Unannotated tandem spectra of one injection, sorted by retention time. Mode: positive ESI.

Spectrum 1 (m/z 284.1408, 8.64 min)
m/z: 103.0513 130.0636 131.0664 284.1381
int: 16.4 100.0 10.7 5.1

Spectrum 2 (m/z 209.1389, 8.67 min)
m/z: 94.0591 95.0558 96.0688 98.0547 103.0532 105.0649 106.0588 107.0570 108.0751 109.0716 110.0814 115.0468 116.0523 119.0613 120.0733 121.0738 122.0789 123.0881 130.0628 133.0718 134.0795 135.0908 138.1180 147.0936 149.1057 163.1246 169.0788 191.1213
int: 18.7 21.2 12.6 27.7 6.4 7.3 4.8 26.5 11.0 6.1 5.4 11.2 6.3 4.3 10.0 89.3 100.0 24.6 10.8 22.6 5.2 17.7 4.6 6.6 16.1 28.1 4.8 10.6

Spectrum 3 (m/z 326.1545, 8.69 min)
m/z: 97.0472 98.0533 105.0627 109.0059 112.0093 115.0849 116.0695 120.0383 130.0610 166.0746 169.0770 267.0713 277.1556 279.1361 280.1497 281.1417 282.0716 284.1405 285.1383 286.0169 287.0236 292.1010 307.1519 308.1331 309.1305 310.0956 324.1366 326.1498
int: 0.9 1.3 2.9 0.8 0.8 1.0 0.8 1.6 3.6 0.9 2.5 1.0 0.9 1.2 0.9 2.0 1.1 10.8 1.1 5.9 1.0 1.3 0.8 3.3 3.1 1.9 3.3 100.0

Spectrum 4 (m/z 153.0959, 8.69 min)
m/z: 93.9450 94.9582 95.0546 96.0638 97.0338 105.9927 106.0562 107.0660 120.0409
int: 6.3 14.1 100.0 31.0 63.4 12.7 13.4 31.7 28.2

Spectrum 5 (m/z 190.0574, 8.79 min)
m/z: 89.0323 90.0325 103.0505 105.0806 115.0339 116.0497 117.0505 128.0443 129.0698 144.0447 172.0385
int: 53.2 7.3 11.6 4.4 6.1 100.0 17.7 15.2 3.3 6.9 18.1

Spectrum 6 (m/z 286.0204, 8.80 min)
m/z: 92.0476 98.9930 103.0464 104.0477 105.0572 107.0435 107.9954 109.0070 118.0169 120.0498 123.0073 125.0582 126.0375 129.0677 130.0641 131.0650 136.0194 154.0325 182.9859 255.0520 259.0881 267.1134 268.0143 268.1224 269.1391 270.1052 284.1652 286.0193
int: 6.2 3.5 8.2 7.3 5.0 4.4 4.4 9.7 5.1 3.7 4.6 3.2 4.2 3.9 22.8 3.7 9.2 4.2 7.6 3.7 11.4 17.5 5.5 3.7 7.6 5.0 4.2 100.0

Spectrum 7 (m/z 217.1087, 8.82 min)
m/z: 91.0476 100.0352 102.0409 103.0512 104.0557 117.0539 118.0623 119.0675 130.0630 131.0673 157.0752 158.0589
int: 6.2 8.5 5.4 55.1 8.6 6.0 80.8 6.1 100.0 13.0 7.3 7.2

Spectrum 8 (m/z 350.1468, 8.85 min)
m/z: 119.0445 131.0666 136.0624 148.0604 213.1502 272.0764 274.1225 275.1239 282.0785 284.0729 286.0660 288.1228 291.1291 292.1222 294.0786 295.0905 299.0915 303.1128 314.1292 316.1918 317.1143 319.0655 321.2149 331.1620 333.1275 335.1400 348.1711 350.1469
int: 1.9 1.1 10.9 2.8 1.0 1.1 1.1 1.2 11.1 1.2 1.1 1.0 1.7 1.3 5.5 1.5 1.1 2.3 1.0 1.1 1.7 1.7 1.1 1.7 1.0 1.7 5.2 100.0

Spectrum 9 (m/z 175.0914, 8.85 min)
m/z: 89.0343 91.0488 96.0457 102.0402 103.0507 104.0476 105.0637 106.0714 116.0468 118.0651 119.0751 130.0641 131.0845 149.1133
int: 5.5 12.4 5.1 36.1 100.0 11.3 13.2 4.7 5.5 37.1 3.8 66.2 9.0 3.8

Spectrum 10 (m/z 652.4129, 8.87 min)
m/z: 327.2000 334.0956 336.2121 339.1719 357.0967 368.1170 371.2467 389.0911 397.1404 408.1021 418.2480 433.1888 434.2055 437.1963 438.1625 440.1378 441.2384 515.1431 517.1810 539.2186 633.1757 634.2289 635.2098 635.3816 636.2028 636.3882 637.2355 652.4131
int: 9.5 6.9 7.6 7.5 7.5 11.1 7.3 7.9 6.9 9.9 7.9 6.8 6.5 10.9 10.1 12.5 6.4 6.9 7.3 7.4 6.9 7.1 19.5 100.0 11.7 35.1 12.1 72.9

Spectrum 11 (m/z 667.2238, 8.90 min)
m/z: 311.0815 343.0763 370.0728 385.1439 387.1073 390.0885 395.1980 398.1454 414.1180 415.1435 416.1281 423.1489 424.0971 425.2357 427.0403 430.1739 432.1720 433.1917 452.1255 531.2263 647.1876 648.2256 649.2160 650.2211 651.2454 652.2850 653.2579 665.2600
int: 3.9 4.1 4.9 5.2 7.7 4.5 5.2 4.1 4.0 18.7 5.3 7.6 5.1 4.4 3.9 7.6 100.0 14.5 4.0 5.4 9.1 7.3 83.8 24.9 28.1 9.2 9.2 4.3

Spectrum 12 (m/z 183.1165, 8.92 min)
m/z: 93.0644 97.0599 100.1065 107.0312 108.0675 109.0606 110.0063 110.9829 113.0408 115.9881 121.0827 122.0090 122.9983 137.0950 139.0226 149.9963
int: 27.2 23.7 16.0 16.0 17.7 37.9 31.4 6.5 100.0 11.2 6.5 28.4 20.7 16.6 15.4 9.5

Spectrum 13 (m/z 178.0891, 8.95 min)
m/z: 91.0459 95.0364 96.0305 97.0202 103.0553 104.0455 108.0770 110.0652 117.0588 119.0200 120.0421 121.0445 122.0704 133.0359 134.0592 135.0553 136.0956 147.0648 150.1359 157.0802 162.1174
int: 14.1 100.0 19.3 7.8 10.7 26.3 18.2 14.1 11.1 5.2 63.3 9.6 14.4 16.7 11.1 23.0 4.8 18.5 14.8 15.2 10.7

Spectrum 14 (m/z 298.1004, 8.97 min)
m/z: 100.0508 103.0469 105.0773 106.0752 115.0620 120.0388 124.0782 132.0497 145.0604 151.0673 195.0469 253.1336 258.1398 261.2508 264.0656 265.1292 266.1640 267.1125 269.0544 278.0871 279.1275 281.0899 281.9847 282.1029 283.1574 284.3360 296.0991 296.1586
int: 3.8 5.5 3.6 3.6 4.4 3.9 4.0 4.3 4.4 4.5 5.6 4.0 5.4 3.6 3.8 4.1 4.1 4.3 3.8 4.5 18.2 100.0 5.6 15.1 4.7 3.9 8.8 7.1

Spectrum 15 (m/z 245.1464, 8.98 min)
m/z: 91.0470 98.0533 103.0503 104.0547 112.0237 120.0781 121.0805 125.0653 137.0695 153.0645 154.0737
int: 4.4 30.4 47.8 3.6 3.3 100.0 9.4 4.0 3.7 4.7 11.3

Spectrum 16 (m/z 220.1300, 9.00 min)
m/z: 94.0322 97.0490 98.0267 108.0176 119.0375 124.0602 125.0424 136.0574 152.0564 153.0545 164.0555
int: 3.1 3.0 5.4 25.4 3.1 4.6 11.7 3.2 100.0 10.0 20.6

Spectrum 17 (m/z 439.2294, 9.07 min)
m/z: 94.0376 105.0662 107.0473 108.0180 109.0473 110.0333 115.0509 120.0758 124.0744 125.0442 128.0573 134.0518 136.0640 144.0576 152.0590 153.0591 164.0554 220.1220 266.0778 273.1270 279.1002 292.1017 294.1199 306.1048 307.1163 370.1486 419.1251 437.1904
int: 9.4 4.2 3.7 6.8 8.3 4.1 5.8 3.8 7.9 30.2 6.3 4.9 10.1 4.1 100.0 14.9 45.5 12.6 3.6 4.1 6.1 4.6 7.5 3.9 5.9 9.3 4.0 25.8

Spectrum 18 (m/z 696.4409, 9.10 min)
m/z: 304.0883 315.0581 317.0527 323.1062 325.1162 327.1865 328.0640 360.1394 376.1276 377.1453 390.1136 434.2057 450.2031 457.1329 477.1327 479.1271 485.2801 635.3514 636.3774 678.2292 679.4079 680.4096 681.2453 681.4013 682.2654 692.5859 694.2512 696.4388
int: 8.5 9.7 13.7 6.7 6.8 11.7 7.8 8.5 12.5 12.8 6.7 6.8 9.0 8.3 10.7 9.5 12.4 8.1 6.6 6.6 98.8 50.9 7.8 13.4 9.1 6.9 15.6 100.0

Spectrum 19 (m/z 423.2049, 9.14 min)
m/z: 124.0551 169.0731 261.0756 267.0808 269.1519 279.1104 280.1380 286.1326 287.1408 288.1089 292.0947 306.1394 308.1386 319.0589 326.1469 346.0912 359.1013 361.1269 378.0909 387.1565 395.2414 396.1288 404.1355 405.1190 406.1556 406.3117 421.1681 423.2000
int: 1.9 1.7 1.8 2.2 1.8 2.7 10.8 2.0 3.4 1.7 2.3 2.6 13.5 2.2 2.3 4.0 2.2 2.2 1.7 2.3 1.7 2.1 3.1 3.1 3.2 1.7 7.1 100.0

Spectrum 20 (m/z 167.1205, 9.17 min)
m/z: 93.0629 95.0549 96.0623 97.0677 98.0510 103.0501 105.0682 106.0621 108.0495 110.0397 111.0540 125.0777
int: 15.8 100.0 39.9 37.9 25.6 22.2 25.1 17.2 21.2 15.8 31.5 29.6

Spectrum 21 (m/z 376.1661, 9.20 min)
m/z: 107.0527 109.0780 112.0735 130.0637 132.0558 137.0704 256.1048 257.1067 260.0872 261.0784 270.1188 271.1626 275.1224 282.0865 285.1096 300.0992 301.0978 311.1231 315.0656 317.1356 331.1400 332.1402 334.1954 348.1516 359.1151 360.1192 361.1243 374.1469
int: 8.7 6.9 4.6 8.2 4.5 22.5 5.4 5.8 5.0 5.8 8.6 4.4 5.3 7.7 4.7 10.9 5.2 5.0 4.9 10.2 5.5 4.7 4.6 13.4 9.7 100.0 9.6 23.2

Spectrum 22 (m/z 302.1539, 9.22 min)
m/z: 97.0411 98.0045 105.0282 107.0473 109.0856 115.0476 122.1152 125.0883 129.0350 130.0622 157.0726 252.0977 254.0951 256.1035 258.1062 260.0543 260.1493 270.1051 271.0894 272.0730 281.0858 283.1494 284.1310 285.1315 286.0374 288.0645 300.0976 300.1866
int: 48.4 30.4 24.2 26.1 39.1 24.2 25.5 30.4 23.0 36.0 24.9 31.0 28.6 45.4 26.7 35.4 27.9 21.1 47.8 22.4 29.2 29.2 87.6 100.0 23.6 31.0 43.5 42.2

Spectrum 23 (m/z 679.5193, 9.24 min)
m/z: 97.0213 261.0619 268.1312 272.2007 275.0719 300.1266 302.0968 321.1021 322.2444 347.1222 356.1393 363.1768 373.1064 377.1311 415.0735 417.1298 422.1524 423.2266 425.1638 430.1451 433.1587 513.7339 633.1694 662.2166 663.2141 664.2212 665.2327 677.2449
int: 43.4 42.5 57.5 45.1 42.5 52.2 57.5 80.5 69.9 53.1 42.5 67.3 44.3 42.5 42.5 45.1 44.3 100.0 60.2 54.0 65.5 50.4 43.4 60.2 50.4 49.6 61.0 82.3

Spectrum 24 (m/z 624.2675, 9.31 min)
m/z: 137.0204 284.1454 314.1802 340.1521 342.1361 343.1456 470.2451 606.2534 607.2627 608.2534
int: 4.6 8.1 5.4 3.1 72.6 12.2 7.3 100.0 36.4 9.1

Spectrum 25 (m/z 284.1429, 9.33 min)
m/z: 103.0499 115.0519 130.0638 131.0659 132.0777 284.1391
int: 11.6 3.5 100.0 10.9 3.8 6.1

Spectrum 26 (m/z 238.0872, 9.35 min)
m/z: 102.0508 107.0105 108.0130 109.0257 136.0329 137.0226 138.0214 192.0584
int: 9.9 39.8 4.0 39.7 3.5 100.0 9.5 3.1

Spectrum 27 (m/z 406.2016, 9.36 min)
m/z: 103.0490 130.0733 250.0745 253.0835 262.0778 263.0924 264.1034 265.1003 276.1078 278.1156 279.1151 284.1346 288.1010 289.1074 290.1148 291.1155 304.1343 305.1438 318.1378 319.0966 332.1523 339.1706 359.1507 361.1565 362.0723 390.1684 404.1891 406.1989
int: 1.4 0.8 0.6 0.6 1.0 5.7 5.3 2.3 1.3 4.4 1.4 1.6 3.1 1.6 13.4 2.7 8.5 2.6 1.0 0.5 1.3 0.6 0.9 0.5 0.6 2.2 1.0 100.0

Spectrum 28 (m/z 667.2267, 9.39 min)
m/z: 284.0123 284.1399 285.0041 287.0195 342.0683 343.0715 356.0545 382.0989 383.1145 385.1223 413.1403 430.1604 432.1741 647.1916 648.2000 649.2113 650.2145 651.2127
int: 3.0 7.4 3.6 3.6 10.5 3.9 3.0 3.0 6.8 3.4 3.9 7.1 16.3 4.6 3.8 100.0 29.2 6.8

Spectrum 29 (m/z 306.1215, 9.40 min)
m/z: 94.0583 106.0615 107.0126 109.0261 111.0416 112.0741 113.0731 116.0450 118.0669 129.0371 130.0599 144.0728 172.1420 205.0273 260.0976 261.2113 262.1135 265.9998 269.1407 287.0789 287.1623 288.0748 288.2052 289.1179 290.0978 291.0882 292.1401 304.1235
int: 28.2 69.5 27.0 27.0 26.4 25.9 78.1 28.2 28.2 24.1 25.9 24.1 24.7 23.6 100.0 24.7 43.7 23.6 28.7 40.8 24.7 23.6 69.5 36.8 39.6 66.1 27.0 51.7

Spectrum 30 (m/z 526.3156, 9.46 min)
m/z: 118.0589 130.0729 144.0836 266.1075 270.0824 280.1400 284.1374 285.1438 286.0874 293.1280 299.1057 306.1131 309.1110 316.1228 325.1277 330.1486 361.1181 391.0969 409.2160 451.1593 462.1692 467.2547 508.2972 509.3014 510.1698 524.2897 524.4496 526.3127
int: 3.2 8.4 3.2 5.1 3.8 7.6 17.8 7.5 4.3 3.9 3.8 3.9 6.0 3.2 3.4 3.9 3.7 3.9 4.4 3.3 4.8 3.3 11.7 3.7 5.2 34.6 3.5 100.0

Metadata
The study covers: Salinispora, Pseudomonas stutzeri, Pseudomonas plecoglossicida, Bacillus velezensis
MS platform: micrOTOF-Q II
Preparation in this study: Cultivation in A1 liquid medium, ethyl acetate extraction, LC-MS on micrOTOF-Q II.
Extract: ethyl acetate
Material: culture extract
Medium: A1 liquid medium
Project: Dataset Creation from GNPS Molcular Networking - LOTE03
